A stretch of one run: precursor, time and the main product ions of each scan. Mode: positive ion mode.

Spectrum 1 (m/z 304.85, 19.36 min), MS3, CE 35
119.9209 : 18
129.0289 : 8
130.0309 : 4
147.0410 : 7
205.1402 : 5
258.1413 : 4
276.1284 : 4
286.9611 : 9
295.8737 : 100

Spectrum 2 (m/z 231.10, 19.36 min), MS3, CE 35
84.1317 : 10
100.8440 : 9
129.0454 : 24
130.0766 : 17
141.2010 : 10
147.0180 : 62
168.9187 : 14
186.1487 : 26
194.1953 : 7
205.0975 : 11
213.1352 : 23
213.7641 : 31
219.2583 : 7
222.5064 : 100
224.6593 : 14

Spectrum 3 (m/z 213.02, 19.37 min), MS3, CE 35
185.0833 : 100

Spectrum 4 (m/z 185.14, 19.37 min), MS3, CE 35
72.0455 : 11
86.0111 : 100
100.0267 : 5
156.5782 : 10

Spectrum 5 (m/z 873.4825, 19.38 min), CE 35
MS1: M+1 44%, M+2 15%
517.3640 : 9
531.3796 : 11
541.3063 : 13
554.4315 : 6
559.4393 : 26
602.3734 : 4
612.3986 : 11
630.4743 : 100
646.4700 : 7
727.5034 : 5
855.6065 : 13

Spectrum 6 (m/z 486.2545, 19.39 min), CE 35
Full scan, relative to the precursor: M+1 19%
210.9390 : 9
226.1130 : 8
241.1033 : 18
258.1281 : 79
259.1125 : 64
276.1664 : 52
339.3013 : 18
357.3353 : 4
373.2215 : 100
388.3332 : 26
468.2935 : 13
469.3605 : 10

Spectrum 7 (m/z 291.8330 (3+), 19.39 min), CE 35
200.8296 : 9
214.7095 : 5
223.6236 : 8
226.2008 : 6
242.1329 : 33
242.7581 : 5
244.2440 : 36
256.2900 : 31
257.3539 : 12
266.1622 : 40
266.7733 : 6
275.9096 : 15
277.8167 : 19
280.0578 : 52
301.6780 : 26
315.2554 : 100
316.2108 : 17
387.9736 : 59
428.2827 : 12
446.3799 : 7
499.3034 : 6
559.4009 : 9

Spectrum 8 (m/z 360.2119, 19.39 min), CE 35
147.9429 : 6
185.0319 : 18
213.0752 : 100

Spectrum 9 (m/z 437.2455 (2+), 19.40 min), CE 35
129.0066 : 9
228.1593 : 9
357.3055 : 10
379.5692 : 5
387.8585 : 29
388.4786 : 9
428.5670 : 12
517.3483 : 14
630.5032 : 11
646.4274 : 100
647.5374 : 30

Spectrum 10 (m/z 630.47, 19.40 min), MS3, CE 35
222.1716 : 5
258.1335 : 6
299.2015 : 9
311.2315 : 8
329.3218 : 5
338.9231 : 5
357.1859 : 10
410.1726 : 25
428.3533 : 33
501.3672 : 13
502.2777 : 7
527.6133 : 6
531.6438 : 7
541.3837 : 14
554.3996 : 18
559.3129 : 54
585.4421 : 7
594.3670 : 10
595.1804 : 6
602.3036 : 11
612.4017 : 100
613.3088 : 11

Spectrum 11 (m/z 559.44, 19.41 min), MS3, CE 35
226.6624 : 7
286.3828 : 8
314.1746 : 9
339.2304 : 8
341.6677 : 5
357.2600 : 17
385.2526 : 4
413.2359 : 20
428.2082 : 4
430.3320 : 9
431.1651 : 23
470.3723 : 21
483.2836 : 10
488.4960 : 14
524.4303 : 6
531.4583 : 7
541.3688 : 100
542.3846 : 8

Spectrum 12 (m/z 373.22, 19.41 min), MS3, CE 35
226.0207 : 100
258.3583 : 5
356.3314 : 50

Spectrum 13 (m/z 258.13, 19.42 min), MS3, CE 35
82.8091 : 8
128.8670 : 29
212.1194 : 100
240.2657 : 70

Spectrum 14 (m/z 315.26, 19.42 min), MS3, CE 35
129.1193 : 14
130.1070 : 34
141.0658 : 14
147.0674 : 100
168.8906 : 40
226.2446 : 15
228.0170 : 6
244.2578 : 31
270.1717 : 4
277.8377 : 6
279.3155 : 13
291.7797 : 10
297.1736 : 77
301.8239 : 7
306.5386 : 9

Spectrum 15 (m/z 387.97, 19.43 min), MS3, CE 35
129.1859 : 5
226.1927 : 4
379.2400 : 100
379.8872 : 33

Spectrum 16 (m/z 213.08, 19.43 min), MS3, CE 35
184.9969 : 100

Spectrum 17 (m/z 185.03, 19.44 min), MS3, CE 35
71.9846 : 15
86.0183 : 100
99.9939 : 5
156.8974 : 5

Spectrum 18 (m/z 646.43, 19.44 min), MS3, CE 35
226.2139 : 4
244.2351 : 32
314.1824 : 8
315.2722 : 5
403.0721 : 6
517.4200 : 14
628.4166 : 100
629.4937 : 12

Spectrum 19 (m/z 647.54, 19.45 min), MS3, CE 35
233.1823 : 11
244.2063 : 52
245.2328 : 20
315.0511 : 14
316.3738 : 8
332.3229 : 13
358.0394 : 5
396.7652 : 21
517.5317 : 7
518.6652 : 7
585.3225 : 4
612.4876 : 14
629.5142 : 100

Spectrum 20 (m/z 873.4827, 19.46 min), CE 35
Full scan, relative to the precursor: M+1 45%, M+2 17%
517.3469 : 12
531.3104 : 13
541.4004 : 9
554.3985 : 6
559.3300 : 22
602.3887 : 5
612.3627 : 14
630.3465 : 100
646.4077 : 7
745.3915 : 6
855.5115 : 17

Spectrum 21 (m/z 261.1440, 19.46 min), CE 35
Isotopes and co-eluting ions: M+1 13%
85.9856 : 14
147.9705 : 100
243.1234 : 15

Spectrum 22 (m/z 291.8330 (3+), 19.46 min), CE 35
158.0384 : 5
200.8250 : 13
223.6980 : 8
226.2394 : 6
233.6116 : 6
242.2426 : 49
244.1031 : 31
256.2088 : 38
257.4079 : 9
266.2068 : 53
275.9386 : 17
277.8086 : 13
280.1257 : 46
280.7662 : 8
301.7733 : 30
315.2856 : 100
316.2847 : 13
387.9343 : 74
428.4084 : 9
446.3336 : 7
499.3398 : 8
559.3672 : 6

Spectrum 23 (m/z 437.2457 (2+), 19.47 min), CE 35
129.0406 : 7
183.0943 : 4
228.2629 : 9
244.2398 : 5
315.3328 : 4
357.3349 : 5
387.9188 : 33
428.5139 : 22
517.4212 : 12
559.4648 : 4
628.4248 : 4
630.4177 : 9
646.3881 : 100
647.3983 : 26

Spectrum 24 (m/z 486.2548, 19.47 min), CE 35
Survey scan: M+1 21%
210.9488 : 4
226.0856 : 5
240.9947 : 32
258.1239 : 91
259.1297 : 71
276.1398 : 40
305.1246 : 7
339.1396 : 13
352.1614 : 5
373.2289 : 100
388.2921 : 35
467.3647 : 11
468.2218 : 26
469.3381 : 5

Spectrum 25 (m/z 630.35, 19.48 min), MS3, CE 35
299.2043 : 10
329.3001 : 5
357.1929 : 6
382.3253 : 5
384.9329 : 6
403.0878 : 6
410.3530 : 11
428.3669 : 25
483.7158 : 6
501.3878 : 24
502.2474 : 10
513.3920 : 6
523.2199 : 5
531.3768 : 20
541.4245 : 14
554.4418 : 21
559.4116 : 40
594.4714 : 11
595.3510 : 6
602.2513 : 8
612.3474 : 100
613.4458 : 13

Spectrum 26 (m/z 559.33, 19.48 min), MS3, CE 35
257.2116 : 7
258.1757 : 11
310.1165 : 8
339.4667 : 7
341.9863 : 14
357.4982 : 9
381.6837 : 13
410.4503 : 8
412.6859 : 4
413.3797 : 18
428.0840 : 23
430.4123 : 12
460.6163 : 8
470.6573 : 6
483.3486 : 24
488.4482 : 55
511.7057 : 6
531.4752 : 8
541.3173 : 100

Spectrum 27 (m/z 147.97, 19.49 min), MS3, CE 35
101.9142 : 17
129.9436 : 100

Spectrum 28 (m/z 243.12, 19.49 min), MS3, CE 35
86.0314 : 44
99.9321 : 5
114.1311 : 5
168.0872 : 6
197.0888 : 10
215.1496 : 100
225.4633 : 12
226.1283 : 37

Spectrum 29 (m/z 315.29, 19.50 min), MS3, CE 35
129.1051 : 32
130.0399 : 40
141.1257 : 6
147.0463 : 100
168.9906 : 24
187.2075 : 14
201.0766 : 5
226.2749 : 26
228.0620 : 9
244.1808 : 36
279.4532 : 21
280.2555 : 8
297.1453 : 97
301.7397 : 24
306.8130 : 18

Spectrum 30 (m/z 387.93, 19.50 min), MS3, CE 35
147.0018 : 5
241.1513 : 7
290.8314 : 4
343.2459 : 6
370.3989 : 6
379.2037 : 100
379.8761 : 55

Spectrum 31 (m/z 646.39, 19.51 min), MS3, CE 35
226.1118 : 8
244.2138 : 26
314.1721 : 11
315.2308 : 8
385.2325 : 5
446.3807 : 5
517.3417 : 16
628.4345 : 100

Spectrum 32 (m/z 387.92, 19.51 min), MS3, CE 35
379.3967 : 100

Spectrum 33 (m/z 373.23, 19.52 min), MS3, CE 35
198.1053 : 8
226.0250 : 100
258.0858 : 4
259.1647 : 6
276.1467 : 8
327.3105 : 5
355.4901 : 12
356.3089 : 44

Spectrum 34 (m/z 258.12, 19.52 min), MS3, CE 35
82.9751 : 30
87.1967 : 4
129.0940 : 52
212.1556 : 86
240.0255 : 100
241.8085 : 6

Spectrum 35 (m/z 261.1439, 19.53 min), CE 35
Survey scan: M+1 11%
85.9131 : 14
147.9475 : 100
243.0976 : 18

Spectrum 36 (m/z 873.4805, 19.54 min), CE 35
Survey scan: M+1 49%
385.0891 : 5
403.2452 : 4
428.3315 : 5
446.3185 : 5
488.3206 : 7
517.4692 : 11
531.4165 : 10
541.3263 : 13
559.3415 : 20
602.4681 : 5
612.4846 : 7
630.4410 : 100
646.5598 : 6
745.4703 : 5
855.6031 : 19

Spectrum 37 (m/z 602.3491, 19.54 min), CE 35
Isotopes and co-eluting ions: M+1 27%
226.2128 : 13
243.1239 : 15
244.1335 : 54
325.0145 : 34
339.1922 : 12
342.3536 : 16
343.0902 : 28
357.1731 : 25
375.2515 : 28
426.3932 : 15
436.3639 : 34
439.2387 : 12
453.2463 : 30
454.3303 : 54
456.2214 : 15
471.3291 : 77
474.3478 : 18
489.4711 : 26
556.2679 : 12
566.5523 : 17
584.3520 : 50
585.4028 : 100

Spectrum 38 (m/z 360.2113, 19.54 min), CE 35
147.9333 : 8
185.0322 : 17
213.0112 : 100

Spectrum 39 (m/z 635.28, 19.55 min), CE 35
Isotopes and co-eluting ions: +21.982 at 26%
406.4106 : 7
429.2447 : 6
447.2381 : 100
469.6784 : 5
470.3558 : 9
485.3346 : 8
486.3106 : 5
488.2672 : 12
519.3919 : 5
599.4675 : 10
616.5158 : 5
617.4691 : 37

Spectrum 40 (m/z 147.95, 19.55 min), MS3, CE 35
102.0012 : 16
130.0224 : 100

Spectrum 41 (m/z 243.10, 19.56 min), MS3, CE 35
85.9788 : 34
196.9601 : 8
215.1023 : 100
225.2392 : 10
226.0751 : 38

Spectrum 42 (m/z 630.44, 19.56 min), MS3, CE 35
257.9903 : 7
299.3074 : 9
314.0113 : 7
345.1759 : 10
357.2191 : 10
381.9845 : 12
385.2600 : 18
409.0724 : 7
410.2758 : 13
428.3708 : 11
430.2158 : 8
431.1780 : 8
460.4678 : 23
483.1109 : 9
501.2498 : 19
531.2197 : 24
541.4433 : 29
559.3998 : 50
594.6035 : 11
602.3691 : 13
612.4720 : 100
613.2876 : 9

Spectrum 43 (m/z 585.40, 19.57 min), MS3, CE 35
309.3156 : 7
321.7010 : 9
325.2391 : 60
334.6105 : 10
357.2100 : 28
357.9614 : 10
411.2635 : 16
426.4405 : 13
436.3912 : 13
437.5579 : 19
439.0226 : 8
454.1819 : 15
455.4949 : 13
469.4635 : 8
472.5427 : 100
484.4731 : 46
521.0347 : 8
522.6262 : 21
523.5544 : 8
540.5562 : 14
567.5074 : 39
568.3101 : 24

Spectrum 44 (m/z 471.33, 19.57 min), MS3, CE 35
226.1781 : 9
244.2062 : 4
246.2497 : 9
297.0829 : 10
298.2095 : 10
326.5347 : 6
342.4633 : 11
426.0050 : 5
434.9572 : 11
436.4082 : 37
443.3065 : 8
453.3071 : 100
454.3569 : 87

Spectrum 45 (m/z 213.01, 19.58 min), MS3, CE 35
185.0340 : 100

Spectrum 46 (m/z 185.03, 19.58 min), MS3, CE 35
54.8297 : 7
71.8338 : 7
86.0561 : 100
100.0781 : 12
156.8359 : 5

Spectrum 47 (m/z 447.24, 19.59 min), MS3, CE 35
199.0221 : 7
231.1029 : 34
249.0721 : 53
282.0979 : 16
300.1895 : 12
360.2340 : 7
385.4214 : 11
393.2441 : 4
411.2978 : 100
429.3108 : 65

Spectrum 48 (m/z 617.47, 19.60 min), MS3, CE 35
351.0880 : 8
393.3785 : 5
429.2124 : 20
434.2526 : 4
452.1940 : 12
468.2911 : 13
470.3934 : 6
555.1426 : 5
558.4438 : 7
563.2100 : 7
573.5567 : 5
581.3660 : 36
587.4836 : 20
599.3983 : 100

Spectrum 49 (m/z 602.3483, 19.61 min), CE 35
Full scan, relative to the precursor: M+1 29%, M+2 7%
226.0326 : 17
244.0992 : 52
325.1504 : 22
339.3453 : 12
343.2495 : 27
357.1639 : 19
375.2545 : 44
426.3729 : 12
435.3377 : 14
436.2912 : 29
443.3893 : 16
453.3095 : 42
454.2780 : 45
456.3018 : 12
471.2338 : 59
474.2341 : 21
489.4145 : 29
556.5051 : 14
566.3265 : 15
567.3246 : 16
584.3826 : 59
585.4995 : 100

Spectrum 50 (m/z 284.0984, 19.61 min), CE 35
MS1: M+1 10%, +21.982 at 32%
151.9500 : 100

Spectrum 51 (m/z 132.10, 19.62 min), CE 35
85.9392 : 100

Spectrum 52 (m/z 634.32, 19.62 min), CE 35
260.1741 : 17
261.1706 : 6
278.1463 : 19
339.2081 : 7
357.1299 : 18
406.3101 : 28
452.0605 : 5
467.3306 : 22
468.3510 : 19
469.3926 : 15
470.1657 : 15
485.3637 : 100
487.1577 : 7
488.2202 : 17
503.2640 : 8
519.4183 : 59
598.4087 : 5
599.3116 : 12
615.3441 : 8
616.3337 : 27
617.4222 : 28

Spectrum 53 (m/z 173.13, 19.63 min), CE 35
69.9324 : 65
112.1337 : 10
113.9618 : 11
126.9229 : 49
131.9412 : 100
143.9061 : 9
154.9409 : 46

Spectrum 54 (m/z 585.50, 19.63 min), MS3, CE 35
183.3876 : 10
223.0869 : 9
243.9290 : 6
297.2224 : 9
311.6726 : 8
325.2270 : 22
340.1321 : 15
353.4689 : 7
393.5840 : 4
409.5449 : 8
411.3901 : 30
437.5442 : 8
454.3842 : 100
457.2747 : 25
472.3315 : 41
474.3144 : 5
484.0106 : 35
484.7208 : 19
539.5258 : 36
567.6324 : 38
568.5226 : 99

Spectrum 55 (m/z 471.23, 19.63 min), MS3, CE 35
326.5412 : 11
327.1909 : 7
343.1337 : 20
344.0696 : 14
359.7483 : 18
435.2906 : 34
443.4576 : 59
453.3544 : 100
454.1640 : 99

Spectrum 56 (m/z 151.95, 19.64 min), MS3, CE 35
108.9930 : 7
109.9611 : 21
135.0379 : 100

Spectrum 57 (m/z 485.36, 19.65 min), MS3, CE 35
252.3109 : 6
353.4556 : 5
370.3228 : 13
450.5586 : 7
467.3049 : 6
468.3211 : 100

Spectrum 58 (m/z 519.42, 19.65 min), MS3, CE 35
140.1624 : 14
175.0550 : 5
213.4379 : 6
242.2304 : 23
242.8494 : 6
250.4243 : 10
260.1354 : 86
261.1061 : 97
278.1993 : 19
352.4851 : 14
370.2329 : 100
406.3046 : 7
412.7130 : 11
484.7166 : 12
501.3511 : 10
502.4923 : 18

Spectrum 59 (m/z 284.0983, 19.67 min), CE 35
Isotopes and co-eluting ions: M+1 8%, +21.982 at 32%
151.9616 : 100

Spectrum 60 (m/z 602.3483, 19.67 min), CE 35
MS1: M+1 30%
226.1682 : 23
243.1651 : 24
244.1261 : 48
297.3054 : 23
325.2736 : 39
343.1213 : 47
357.2352 : 38
375.3017 : 50
408.2729 : 27
426.1101 : 45
435.3288 : 29
436.3005 : 44
453.3125 : 71
454.3173 : 64
456.4426 : 20
470.8187 : 25
471.4199 : 60
474.4131 : 21
489.4118 : 42
567.3837 : 27
584.4426 : 80
585.4377 : 100

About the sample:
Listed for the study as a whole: food metagenome, blank sample
Instrument: LTQ-FT (Thermo Fisher Scientific)
This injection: organism: food metagenome; food: Cheeses (processed)
Title: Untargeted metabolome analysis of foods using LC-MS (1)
